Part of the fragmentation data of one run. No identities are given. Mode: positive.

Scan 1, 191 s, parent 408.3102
mz,Intensity (%)
408.3097,100
250.1770,85
221.1743,50
362.3000,32
278.2092,28
249.2066,26
266.1708,26
391.3447,14
307.2470,14
220.1659,13
294.2043,13
81.0187,13
206.1507,12
164.1040,10
195.1226,9
248.1994,9
178.1193,9
406.2907,8
367.2846,8
248.1591,7
192.1358,6
234.1857,6
94.0279,6
325.2576,5
136.0737,5
235.1907,4
150.0889,4
81.0277,4

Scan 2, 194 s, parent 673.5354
mz,Intensity (%)
329.2443,100
673.5369,64
367.2854,17
613.5062,9
389.2648,8
631.5054,5
315.2241,2
638.4759,1

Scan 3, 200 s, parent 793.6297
mz,Intensity (%)
408.3093,100
221.1749,49
250.1776,49
793.6296,48
362.3027,19
266.1735,17
220.1679,5
222.1799,5
733.4819,5
294.1693,5
236.1607,4
81.0194,4
249.1698,4
248.1598,3
776.5215,3
295.1707,3
164.1051,3
178.1207,2
136.0771,2
94.0288,2
735.4164,1
220.1778,1
192.1397,1
179.1261,1

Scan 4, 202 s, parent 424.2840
mz,Intensity (%)
424.2825,100
237.1488,61
323.2256,25
266.1511,18
341.2354,8
378.2772,7
222.1255,5
96.9929,5
364.2180,4
265.1439,4
252.1358,4
310.1394,3
407.3404,3
383.2556,3
223.1340,2
239.1493,2
282.1450,2
166.0624,1
359.2483,1
406.3202,1
236.1397,1
364.2515,1
407.3000,1
110.0020,1
365.2148,1
269.1458,1

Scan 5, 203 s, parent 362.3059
mz,Intensity (%)
362.3025,100
327.2881,41
345.3004,24
253.2521,13
288.2236,5
85.1019,3
345.2630,3
57.0717,3
327.2217,2
302.1360,2
95.0854,2
321.2966,2
303.9061,2
271.2573,1
120.1035,1
83.0875,1
321.2093,1
321.2725,1
172.9442,1
241.9933,1
97.1025,1
149.0937,1
260.9570,1
232.0737,1
109.1005,1
163.0751,1
306.2405,1
318.2957,1

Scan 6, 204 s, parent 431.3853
mz,Intensity (%)
431.3842,100
349.2421,86
367.2571,52
390.2721,19
312.2997,19
228.1980,18
349.0642,13
244.1920,10
311.2996,9
389.2343,8
389.2425,6
149.0972,5
423.3098,4
175.1440,4
389.2241,4
95.0882,4
371.2600,4

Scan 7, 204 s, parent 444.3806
mz,Intensity (%)
444.3816,100
59.0622,89
427.3334,17
185.1167,15
324.2295,15
310.2245,11
384.2588,9
325.3082,8
323.2284,8
384.2478,7
311.3145,6
199.1688,6
409.3311,5
335.2962,3
427.3798,3
175.0105,2
426.2928,2
409.3625,2
341.2364,2
191.1807,1

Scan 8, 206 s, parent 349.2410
mz,Intensity (%)
349.2418,100
314.9246,8
332.2515,2
296.9148,2
288.9206,2
266.9752,2
331.9537,1
315.9261,1
128.9594,1
286.8970,1
98.9871,1
187.0770,1
121.1022,1
120.9947,1
332.9426,1
332.0033,1

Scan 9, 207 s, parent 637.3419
mz,Intensity (%)
637.3420,100
581.2440,14
581.2791,11
353.1875,8
525.2172,3
525.1815,3
165.0310,2
393.0862,2
337.0251,2
297.1248,1
241.0601,1
469.1227,1
469.1540,1

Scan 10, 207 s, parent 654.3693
mz,Intensity (%)
637.3423,100
637.3106,58
581.2448,17
654.3690,15
581.2772,10
353.1892,8
525.1804,6
393.0877,2
337.0251,2
525.2178,2
297.1262,1
165.0302,1
515.3378,1

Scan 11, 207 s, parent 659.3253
mz,Intensity (%)
659.3234,100
657.1797,1
650.9727,1
657.2326,1
599.2292,1

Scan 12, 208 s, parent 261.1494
mz,Intensity (%)
98.9776,100
160.0361,48
140.0046,45
159.0332,37
141.0035,35
99.9789,25
158.0067,17
144.9263,12
158.9923,6

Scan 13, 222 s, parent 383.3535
mz,Intensity (%)
301.1407,100
383.3516,30
109.1017,21
365.3258,9
127.1133,9
322.9922,7
323.2931,6
365.3497,6
309.2802,5
323.2297,5
351.3267,4
109.1174,4
157.1021,3
339.0032,3
322.9113,3
161.0996,3
301.2107,2
83.0869,2
221.1826,2
81.0706,2
93.0752,2
57.0728,2
351.2885,2
196.1210,2
338.3513,2
186.1398,2
322.9722,2
323.1802,2

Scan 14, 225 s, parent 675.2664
mz,Intensity (%)
675.2634,100
407.1380,9
397.2996,5
415.2960,2
673.1310,1
184.0715,1

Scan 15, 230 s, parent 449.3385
mz,Intensity (%)
59.0626,100
417.3279,7
389.3420,7
432.3027,4
426.3655,3
431.3122,3
431.3544,2
403.3469,2
431.3869,2
430.9942,2
389.2199,2
362.9868,2
344.2987,2

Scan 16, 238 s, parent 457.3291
mz,Intensity (%)
397.2938,100
415.3051,22
173.0420,16
285.1686,13
325.3124,11
155.0309,9
416.2723,9
326.3138,6
88.1133,5
409.0813,4
127.0757,3
324.3356,2
59.0632,2

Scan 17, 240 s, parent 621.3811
mz,Intensity (%)
621.3829,100
499.3423,73
325.1436,33
279.2309,5
105.0335,5
526.2152,4
561.3269,3
556.2643,3
561.2679,2
153.1258,2
561.1882,2
413.2694,2
517.2400,2
135.1166,2
432.1798,2
183.1398,2
526.8964,2
261.2194,2
243.2092,2
233.2282,2
475.3450,2
604.3232,1
561.1280,1
523.5728,1
517.3619,1
509.2435,1
505.4321,1
221.1174,1

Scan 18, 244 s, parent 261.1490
mz,Intensity (%)
98.9756,100
159.0316,62
99.9817,60
141.0030,43
160.0016,24
160.0350,22
158.9968,14
139.9959,14
136.9204,13
200.9792,11
140.0034,9
149.0237,7

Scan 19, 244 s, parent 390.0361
mz,Intensity (%)
149.0233,100
167.0333,23
203.1635,6
355.2842,3

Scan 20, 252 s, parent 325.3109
mz,Intensity (%)
325.3109,100
69.0725,39
257.2505,12
222.8777,6
210.9283,6
248.9886,4
128.0641,4
97.0650,3
151.1456,3
150.0268,3
249.2437,3
240.9188,3
88.1123,2
121.1021,2
253.2535,1
55.0558,1
153.1282,1
147.1178,1
123.1319,1
67.0590,1

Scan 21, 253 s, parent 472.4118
mz,Intensity (%)
352.2567,100
227.2018,98
472.4089,86
414.2702,72
413.2679,42
59.0628,34
370.2740,32
102.1285,29
391.3251,25
412.2752,23
351.1902,19
297.1829,18
351.2577,14
209.1590,11
309.2736,9
102.1342,5
370.2901,5

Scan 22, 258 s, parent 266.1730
mz,Intensity (%)
150.0258,100
266.1723,80
149.0230,70
121.0287,6
224.1045,5
165.0076,4
138.9691,4
122.0331,4
65.0375,4
192.0687,3
206.0862,2

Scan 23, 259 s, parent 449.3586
mz,Intensity (%)
449.3562,100
59.0625,45
367.2936,2
159.1191,2
59.0859,1

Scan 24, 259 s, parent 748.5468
mz,Intensity (%)
748.5488,100
184.0733,28
730.5433,21
731.5444,1
125.0022,1
185.0813,1

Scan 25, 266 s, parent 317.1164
mz,Intensity (%)
317.1159,100
256.9649,93
274.9753,26
98.9755,11
196.9166,7
214.9546,7
257.0022,6
172.9442,5
298.8978,4
128.9552,4
298.9562,3
299.1685,3
287.1043,2
261.2354,2
258.2520,2
257.0415,2
257.2505,2
232.9691,2
154.9318,2
274.2743,2
261.0631,2
258.0052,2
88.1109,1
299.1978,1
299.1612,1
256.9434,1
236.1969,1
233.0602,1

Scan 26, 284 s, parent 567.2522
mz,Intensity (%)
567.2554,100
511.1907,31
455.1289,8
223.0516,6
337.1852,6
510.1923,5
224.0555,5
280.1218,4
279.1133,4
454.1247,4
225.0556,4
281.1236,4
217.1432,3
336.1857,3
244.1758,3
398.0663,2
379.1041,2
273.2149,2
399.0664,2
272.2100,2
271.2048,2
216.1463,2
565.4252,2
241.0634,2
215.1441,2
510.2162,1
453.1211,1
57.0749,1

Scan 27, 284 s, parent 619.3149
mz,Intensity (%)
478.4284,100
509.1765,83
601.5228,45
559.0068,43

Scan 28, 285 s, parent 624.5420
mz,Intensity (%)
512.1946,100
568.2581,78
511.1906,71
567.2551,25
456.1318,23
455.1284,20
224.0537,17
565.2494,16
624.5388,16
280.1181,15
272.2087,14
336.1802,13
510.1923,13
223.0517,13
281.1197,11
337.1838,10
279.1140,10
273.2118,10
509.1826,9
225.0566,9
282.1217,8
338.1859,8
435.1592,8
399.0641,7
454.1237,6
335.1776,6
271.2085,6
274.2160,5

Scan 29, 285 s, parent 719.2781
mz,Intensity (%)
719.2789,100
184.0731,4
547.4705,4
677.2717,3
659.2592,2
547.1331,2
367.1016,1
643.2961,1
547.5003,1
385.1088,1
451.1584,1
453.0940,1
716.9609,1
301.1388,1
604.5432,1

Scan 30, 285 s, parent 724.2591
mz,Intensity (%)
683.2324,100
724.2574,35
623.3161,14
102.1290,7
622.3135,6
667.2003,4
184.0729,4
103.1311,2
566.2601,1
567.2522,1

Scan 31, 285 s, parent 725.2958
mz,Intensity (%)
643.2903,100
725.2921,42
684.2350,26
624.3212,4
683.2319,3
184.0729,2
668.2013,1
103.1316,1
102.1286,1
641.2268,1

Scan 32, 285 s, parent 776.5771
mz,Intensity (%)
776.5761,100
184.0729,23
758.5670,14
643.2900,1
591.4985,1
635.5139,1
758.5042,1
185.0764,1
644.2958,1
759.5482,1

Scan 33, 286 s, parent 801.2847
mz,Intensity (%)
801.2814,100
643.2912,93
783.5703,10
184.0728,7
660.5298,2
783.5250,2
759.2623,2
337.2749,2
783.5938,1
385.2719,1

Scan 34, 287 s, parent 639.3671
mz,Intensity (%)
622.3137,100
510.1894,31
566.2519,27
509.1857,12
454.1266,8
336.1812,6
565.2477,5
453.1230,5
335.1775,4
279.1148,4
223.0520,4
280.1184,4
272.2093,3
621.3105,3
271.2056,3
224.0554,2
215.1427,1
620.3157,1
398.0640,1
397.0605,1
216.1463,1

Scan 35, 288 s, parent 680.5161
mz,Intensity (%)
621.3096,100
59.0629,57
184.0731,26
509.1849,13
565.2480,11
622.3148,9
60.0650,5
678.1772,4

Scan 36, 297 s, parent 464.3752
mz,Intensity (%)
464.3808,100
74.0978,37
423.3800,26
171.1384,16
441.3911,12
447.1142,9
419.3181,6
227.1669,5
222.8787,4
275.1690,2
149.0199,2
447.4094,2
431.0906,2
161.1292,1
435.3295,1
88.1125,1
83.0862,1

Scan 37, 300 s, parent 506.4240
mz,Intensity (%)
506.4237,100
88.1119,96
488.3831,12
74.0960,3

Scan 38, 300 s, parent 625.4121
mz,Intensity (%)
625.4107,100
105.0712,19
607.3892,17
565.7109,4
565.2461,3
519.3389,3
495.4069,3
519.3141,1
88.1128,1

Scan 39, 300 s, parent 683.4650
mz,Intensity (%)
683.4630,100
59.0619,10
665.5400,4
643.3080,4
264.2663,2
624.4338,2
621.3042,1

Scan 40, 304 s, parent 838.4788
mz,Intensity (%)
339.2893,100
838.4836,93
385.2740,72
821.5315,45
803.5258,10
649.5191,5
779.4636,4
785.5182,2
708.4125,1
402.1610,1
835.7593,1
655.4622,1

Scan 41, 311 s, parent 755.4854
mz,Intensity (%)
755.4816,100
697.5240,59
638.4506,25
514.4583,12
753.0367,1
492.4738,1
695.2878,1
572.5040,1
184.0730,1
339.2928,1
365.1361,1
696.4469,1
696.4849,1

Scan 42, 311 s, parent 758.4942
mz,Intensity (%)
573.4876,100
698.5273,88
617.5135,46
639.4517,25
184.0717,22
699.4413,18
515.4634,16
599.5035,11
575.4576,10
638.4569,9
740.5281,9
697.5295,8
339.2888,6
699.4866,6
207.9990,6
700.5409,5
756.0860,4
514.4607,4
616.4954,4
313.2698,3
551.4977,3
756.1353,3
335.2628,3

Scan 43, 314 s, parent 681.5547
mz,Intensity (%)
681.5517,100
498.4874,11
184.0721,10
622.4776,9
621.3137,8
186.0755,2
492.4734,2
565.2531,2
185.0792,2
360.2605,2
86.0943,1
391.3252,1
621.2897,1
474.4659,1
621.3989,1

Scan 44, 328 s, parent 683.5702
mz,Intensity (%)
683.5674,100
624.4940,33
500.5019,15
494.4921,5
681.3610,1
623.3138,1

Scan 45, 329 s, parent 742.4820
mz,Intensity (%)
742.4796,100
683.4050,21
184.0726,7
162.9548,3
601.5174,1
559.4097,1
521.4543,1
683.4797,1
740.1005,1

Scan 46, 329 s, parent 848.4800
mz,Intensity (%)
848.4726,100
761.4409,62
830.5956,31
789.5137,29
506.4923,26
457.2020,18
665.5102,18
649.5200,8
475.2090,8
250.2512,8
524.5024,8
184.0737,7
479.1895,5
788.4985,4
830.5554,3
787.5140,3
676.5381,3
219.1741,3
223.9731,2
788.5271,2
788.4748,2
665.5575,2
238.2534,2
488.4838,2
830.6273,1
771.5125,1

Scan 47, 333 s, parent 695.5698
mz,Intensity (%)
695.5682,100
636.4943,25
512.5013,14
184.0730,3
580.5430,3
482.4927,2
488.4817,2
185.0746,1
506.4870,1
186.0777,1

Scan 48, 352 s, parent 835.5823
mz,Intensity (%)
835.5879,100
184.0729,20
651.5363,11
677.4582,7
650.5200,5
648.4564,5
676.4468,4
564.3640,3
185.0759,3
693.4485,2
563.3599,2
753.5278,2
675.4423,2
647.4507,2
692.4512,1
649.5237,1
591.3873,1
577.3710,1
605.4048,1
704.5781,1
208.0007,1
410.1930,1
628.5403,1
676.4896,1
789.5884,1
596.3550,1
355.1336,1
633.4238,1

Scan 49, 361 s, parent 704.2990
mz,Intensity (%)
184.0731,100
185.0759,22
686.5672,4
124.9994,2
702.3127,2

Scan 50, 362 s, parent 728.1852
mz,Intensity (%)
669.4459,100
545.4534,65
523.4716,34
146.9815,22
726.1741,5
184.0727,3
86.0977,2
441.2372,2
413.2058,2

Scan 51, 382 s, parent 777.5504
mz,Intensity (%)
777.5433,100
592.5400,17
605.5473,9
504.3451,8
476.3134,6
184.0738,5
636.5056,4
575.4983,3
591.5287,3
775.0546,3
649.4306,3
478.3296,2
502.3388,2
737.4464,2
636.4077,1
637.4221,1
773.5356,1
770.4951,1
759.5433,1
477.3228,1
445.2742,1
86.0976,1
666.2941,1
650.9409,1
650.4467,1
638.2602,1
339.2863,1
768.5214,1

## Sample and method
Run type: pooled QC
Method: QTOF positive mode
Dataset: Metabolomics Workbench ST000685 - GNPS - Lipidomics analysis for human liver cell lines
